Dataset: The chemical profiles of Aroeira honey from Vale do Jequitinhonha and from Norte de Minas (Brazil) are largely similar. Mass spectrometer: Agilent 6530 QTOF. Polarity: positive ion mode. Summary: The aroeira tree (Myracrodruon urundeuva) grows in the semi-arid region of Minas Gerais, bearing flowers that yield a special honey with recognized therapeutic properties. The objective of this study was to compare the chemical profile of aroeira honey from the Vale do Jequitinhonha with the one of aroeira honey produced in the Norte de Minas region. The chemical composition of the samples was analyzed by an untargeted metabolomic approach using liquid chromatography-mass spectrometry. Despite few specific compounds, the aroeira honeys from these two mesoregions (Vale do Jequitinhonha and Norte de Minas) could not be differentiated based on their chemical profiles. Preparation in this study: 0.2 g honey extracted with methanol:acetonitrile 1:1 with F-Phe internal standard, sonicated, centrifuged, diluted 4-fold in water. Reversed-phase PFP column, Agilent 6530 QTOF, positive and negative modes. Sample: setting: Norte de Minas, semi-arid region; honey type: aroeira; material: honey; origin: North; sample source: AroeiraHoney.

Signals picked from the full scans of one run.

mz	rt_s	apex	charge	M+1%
465.231	639	7.6e3	1	26
106.065	640	6.9e3	-	-
355.173	641	5.7e3	1	27
345.154	641	8.8e3	-	-
189.022	643	7.3e3	1	17
135.044	643	5.5e3	1	16
314.129	644	8.8e3	1	35
569.314	644	7.8e3	1	31
241.044	644	5.7e3	1	11
235.027	644	5.5e3	-	-
137.059	644	5.0e3	-	-
317.157	645	7.5e3	1	18
283.107	646	7.1e3	1	27
487.214	647	4.6e3	1	27
371.167	650	6.0e3	1	19
223.133	651	4.5e4	1	16
205.122	651	1.2e4	1	16
121.063	651	9.7e3	1	16
409.183	651	6.8e3	-	-
111.081	651	5.9e3	-	-
307.085	651	4.4e3	-	-
245.115	652	1.7e4	1	17
405.173	652	6.3e3	1	21
137.096	652	4.8e3	-	-
243.120	653	7.4e3	-	-
455.181	655	8.5e3	1	28
509.256	656	6.1e3	-	-
385.147	658	5.0e4	1	19
369.152	658	4.7e3	1	19
613.341	658	4.6e3	1	28
327.145	658	6.5e3	1	23
303.120	659	3.1e4	1	20
165.091	659	1.1e4	1	15
123.081	659	9.8e3	1	13
321.131	662	9.8e3	1	18
487.216	665	3.3e5	1	22
482.260	665	2.0e4	1	24
496.275	665	1.0e4	1	31
153.127	665	6.3e3	-	-
503.189	666	8.5e3	1	36
106.065	666	7.4e3	-	-
252.093	666	5.3e3	-	-
345.154	666	1.0e4	1	24
385.147	667	6.0e4	1	20
401.115	667	4.7e3	-	-
327.143	668	4.7e3	-	-
185.115	669	1.4e4	1	13
369.146	669	7.2e3	1	27
273.167	670	1.2e4	-	-
449.199	671	5.1e3	1	21
353.157	671	3.1e4	1	18
683.324	671	6.9e3	1	35
151.111	671	4.5e3	-	-
121.051	673	6.3e3	-	-
387.162	673	2.5e4	1	19
106.065	675	7.0e3	-	-
371.167	676	5.1e3	1	23
109.101	678	5.5e3	-	-
397.149	679	5.2e3	1	22
355.173	681	7.9e4	1	16
455.181	683	9.7e3	1	29
387.162	684	2.1e4	1	23
371.166	685	1.2e4	1	25
230.065	685	6.8e3	-	-
211.033	685	4.9e3	-	-
255.117	685	4.6e3	-	-
121.064	685	9.3e4	1	10
205.016	685	4.2e4	1	9
371.080	685	3.3e4	1	21
251.022	685	1.3e4	1	13
355.102	685	1.3e4	1	23
375.144	685	5.4e3	1	21
235.044	685	4.6e3	1	27
393.062	685	4.4e3	1	33
193.119	686	4.9e3	-	-
254.112	686	5.4e3	-	-
265.096	687	2.1e4	1	20
106.065	688	6.5e3	-	-
247.130	688	1.9e4	1	14
225.147	688	1.3e4	1	16
207.137	688	1.3e4	1	15
137.095	689	6.5e3	1	18
218.210	689	6.4e3	1	17
118.064	690	1.7e5	1	10
146.059	690	7.2e4	1	11
117.057	690	1.4e4	-	-
281.174	691	1.6e4	1	21
288.195	691	1.3e4	-	-
267.119	693	4.4e3	-	-
314.138	694	1.5e4	-	-
268.131	694	6.8e3	1	27
107.082	695	7.4e3	-	-
225.020	695	7.4e3	-	-
211.091	695	2.5e4	-	-
125.095	695	1.7e4	1	11
209.048	695	1.1e4	1	13
243.030	695	8.9e3	1	18
193.070	695	4.3e3	-	-
227.058	696	5.0e4	1	11
415.163	696	5.0e4	1	20
399.185	696	2.9e4	1	31
233.075	696	2.2e4	1	12
139.006	696	9.7e3	1	10
437.144	696	8.7e3	1	18
421.169	696	5.6e3	1	41
625.246	696	5.0e3	1	38
603.268	696	4.4e3	1	25
413.265	696	9.8e3	-	-
224.142	698	8.6e3	-	-
106.064	698	5.7e3	-	-
107.076	698	5.4e3	-	-
109.100	701	7.0e3	1	13
211.063	701	8.5e3	-	-
130.122	703	1.8e4	1	11
247.130	705	7.3e3	1	20
121.050	707	7.5e3	-	-
393.115	707	5.2e3	1	25
301.141	708	6.3e4	1	18
122.096	708	2.6e4	-	-
922.009	708	1.8e4	1	21
106.064	708	7.6e3	-	-
216.050	708	4.8e3	-	-
191.001	709	2.9e4	1	10
135.043	709	2.6e4	1	9
109.065	709	8.0e3	-	-
343.048	709	6.2e3	-	-
153.053	709	4.3e3	-	-
321.126	709	6.1e3	1	31
267.119	710	2.1e4	1	14
369.150	710	1.2e4	1	26
283.086	710	4.4e3	-	-
209.116	711	4.4e3	-	-
345.151	713	1.2e4	1	19
213.148	714	4.4e3	-	-
351.094	716	5.6e3	-	-
375.198	717	8.6e3	1	16
315.150	718	5.3e3	1	26
308.138	718	4.6e3	-	-
347.083	718	6.7e3	-	-
106.065	718	6.5e3	-	-
107.073	718	6.1e3	-	-
247.130	719	4.9e3	-	-
323.138	719	3.6e4	1	20
334.106	719	1.7e4	-	-
178.085	719	7.1e3	1	18
277.133	719	6.9e3	1	27
132.080	719	5.3e3	-	-
335.104	721	5.0e3	-	-
333.103	721	7.9e4	-	-
347.119	721	7.9e3	-	-
267.062	724	2.0e4	1	20
308.090	725	3.3e4	1	26
141.959	725	3.1e4	1	11
203.053	725	1.1e4	-	-
211.094	725	7.2e3	-	-
110.009	725	1.1e4	-	-
125.987	727	1.5e4	-	-
279.159	727	1.0e4	-	-
128.951	728	1.0e4	-	-
172.978	729	9.2e3	-	-
